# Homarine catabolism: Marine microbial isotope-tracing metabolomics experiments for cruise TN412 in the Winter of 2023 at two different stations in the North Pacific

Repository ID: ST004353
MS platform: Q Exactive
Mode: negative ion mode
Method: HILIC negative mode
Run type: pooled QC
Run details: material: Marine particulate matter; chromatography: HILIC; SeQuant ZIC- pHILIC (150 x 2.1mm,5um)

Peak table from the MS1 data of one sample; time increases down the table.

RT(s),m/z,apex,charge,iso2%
1226,141.030,5.4e4,-,-
1226,174.940,4.9e4,-,-
1226,203.928,4.8e4,-,-
1226,84.044,4.6e4,-,-
1226,171.138,4.6e4,-,-
1227,68.024,4.6e4,-,-
1229,61.001,3.8e5,-,-
1229,93.033,2.5e5,-,-
1229,212.132,5.6e4,-,-
1230,129.091,8.1e4,-,-
1231,338.896,5.0e4,-,-
1231,212.017,5.0e4,-,-
1231,220.084,4.6e4,-,-
1231,157.011,4.5e4,-,-
1231,61.004,4.3e4,-,-
1232,117.091,7.4e4,-,-
1232,93.019,5.1e4,-,-
1232,227.916,5.1e4,-,-
1233,213.074,1.8e5,-,-
1235,283.637,4.7e4,-,-
1235,93.018,4.1e4,-,-
1235,73.028,2.1e5,-,-
1235,253.903,8.0e4,-,-
1235,339.871,5.2e4,-,-
1236,211.912,6.0e4,-,-
1236,212.236,5.9e4,-,-
1236,222.930,4.8e4,-,-
1237,61.017,3.8e5,-,-
1237,212.240,4.1e4,-,-
1238,180.077,5.6e4,-,-
1238,204.089,5.5e4,-,-
1238,147.056,4.2e4,-,-
1239,228.932,5.1e4,-,-
1239,226.073,4.6e4,-,-
1239,319.875,4.3e4,-,-
1240,149.035,5.7e4,-,-
1240,177.041,4.6e4,-,-
1240,298.896,4.1e4,-,-
1242,61.036,7.1e4,-,-
1243,280.906,1.2e5,-,-
1243,112.051,4.6e4,-,-
1244,61.017,4.2e5,-,-
1244,256.891,7.1e4,-,-
1244,211.917,4.4e4,-,-
1245,190.918,6.0e4,-,-
1245,176.057,4.9e4,-,-
1245,141.030,4.4e4,-,-
1246,118.040,3.9e5,-,-
1246,84.019,1.4e5,-,-
1246,61.027,6.4e4,-,-
1246,297.886,5.3e4,-,-
1246,123.030,4.6e4,-,-
1246,164.065,4.1e4,-,-
1247,286.889,6.7e4,-,-
1247,95.060,4.2e4,-,-
1248,165.041,4.7e4,-,-
1249,158.072,4.7e4,-,-
1249,171.138,4.6e4,-,-
1249,78.918,4.5e4,-,-
1250,91.021,1.9e5,-,-
1254,117.019,7.1e4,-,-
1254,236.915,6.9e4,-,-
1254,155.035,5.2e4,-,-
1254,61.005,5.0e4,-,-
1254,229.085,4.6e4,-,-
1254,115.050,4.2e4,-,-
1255,176.082,4.7e4,-,-
1257,112.984,5.7e4,-,-
1257,247.912,4.6e4,-,-
1259,215.010,4.9e4,-,-
1263,289.897,6.2e4,-,-
1263,61.004,5.7e4,-,-
1264,211.912,4.7e4,-,-
1265,61.018,2.3e5,-,-
1265,164.939,4.2e4,-,-
1265,146.024,4.1e4,-,-
1266,212.236,4.2e4,-,-
1270,171.067,2.9e5,-,-
1270,119.060,8.3e4,-,-
1270,176.057,5.7e4,-,-
1270,218.068,5.3e4,-,-
1271,121.051,4.1e5,-,-
1271,107.043,3.3e5,-,-
1271,186.078,1.7e5,-,-
1271,244.904,1.0e5,-,-
1271,165.077,8.3e4,-,-
1271,80.916,6.5e4,-,-
1271,314.882,4.9e4,-,-
1271,109.003,4.7e4,-,-
1271,156.041,4.6e4,-,-
1272,95.024,4.3e5,-,-
1272,190.062,4.8e4,-,-
1272,245.914,4.6e4,-,-
1272,168.077,4.5e4,-,-
1272,215.068,4.4e4,-,-
1272,127.014,4.3e4,-,-
1273,241.084,5.2e4,-,-
1274,71.013,5.2e4,-,-
1274,176.082,5.0e4,-,-
1275,96.032,4.1e4,-,-
1276,162.030,4.7e4,-,-
1276,297.886,4.2e4,-,-
1277,181.073,4.5e4,-,-
1278,167.057,4.8e4,-,-
1279,199.062,5.4e4,-,-
1280,76.987,2.8e5,-,-
1280,117.020,9.3e4,-,-
1280,123.030,5.0e4,-,-
1282,135.067,6.8e4,-,-
1282,230.105,5.5e4,-,-
1283,87.044,2.2e5,-,-
1283,61.027,6.2e4,-,-
1283,127.014,5.0e4,-,-
1283,188.939,4.8e4,-,-
1284,61.017,4.4e5,-,-
1284,116.034,5.6e4,-,-
1284,96.019,5.2e4,-,-
1284,227.916,4.9e4,-,-
1284,211.912,4.7e4,-,-
1286,61.036,7.1e4,-,-
1286,182.056,4.5e4,-,-
1286,148.062,4.1e4,-,-
1287,148.112,4.1e4,-,-
1287,156.041,4.1e4,-,-
1288,61.001,2.7e5,-,-
1289,256.911,1.2e5,-,-
1292,61.005,4.5e4,-,-
1293,122.071,4.8e4,-,-
1293,153.030,4.3e4,-,-
1294,90.009,3.8e5,-,-
1294,114.019,1.2e5,-,-
1294,173.083,1.1e5,-,-
1294,164.082,7.8e4,-,-
1294,156.056,7.5e4,-,-
1295,133.051,4.0e5,-,-
1295,61.001,3.5e5,-,-
1295,108.056,1.2e5,-,-
1295,139.050,1.2e5,-,-
1295,96.969,1.1e5,-,-
1295,120.019,1.1e5,-,-
1295,158.072,6.1e4,-,-
1295,147.056,5.4e4,-,-
1295,185.046,5.4e4,-,-
1295,190.062,4.6e4,-,-
1295,189.041,4.6e4,-,-
1295,144.019,4.5e4,-,-
1295,123.030,4.3e4,-,-
1296,198.078,1.0e5,-,-
1296,122.967,8.5e4,-,-
1297,225.089,6.1e4,-,-
1297,172.051,5.6e4,-,-
1297,304.921,4.4e4,-,-
1298,186.933,4.1e4,-,-
1298,117.020,8.7e4,-,-
1298,61.027,6.7e4,-,-
1298,98.966,4.4e4,-,-
1298,211.917,4.1e4,-,-
1299,135.038,5.2e4,-,-
1299,166.957,4.6e4,-,-
1302,203.929,7.1e4,-,-
1303,118.040,4.3e5,1,-
1303,119.024,2.0e5,-,-
1303,184.062,9.0e4,-,-
1303,185.083,7.4e4,-,-
1303,124.059,4.7e4,-,-
1307,140.965,1.8e5,-,-
1308,132.983,1.7e5,-,-
1310,262.908,5.7e4,-,-
1311,137.054,6.0e4,-,-
1311,150.959,4.8e4,-,-
1312,66.017,4.4e4,-,-
1313,61.017,3.8e5,-,-
1314,61.036,6.7e4,-,-
1314,169.051,6.4e4,-,-
1315,211.073,4.2e4,-,-
1316,61.027,7.0e4,-,-
1317,109.941,9.6e4,-,-
1318,213.074,1.2e5,-,-
1319,61.001,1.8e5,-,-
1320,61.017,4.0e5,-,-
1320,111.019,2.0e5,-,-
1320,218.068,4.6e4,-,-
1320,155.036,4.5e4,-,-
1320,215.009,4.2e4,-,-
1321,172.062,1.5e5,-,-
1321,69.016,5.5e4,-,-
1321,255.100,4.5e4,-,-
1322,107.037,5.5e4,-,-
1322,219.088,4.8e4,-,-
1322,289.897,4.6e4,-,-
1322,141.965,4.4e4,-,-
1323,61.017,2.0e5,-,-
1323,190.062,4.8e4,-,-
1323,211.912,4.8e4,-,-
1323,264.900,4.1e4,-,-
1324,158.072,6.1e4,-,-
1324,146.046,5.2e4,-,-
1324,111.936,4.5e4,-,-
1324,211.073,4.3e4,-,-
1325,153.030,4.5e4,-,-
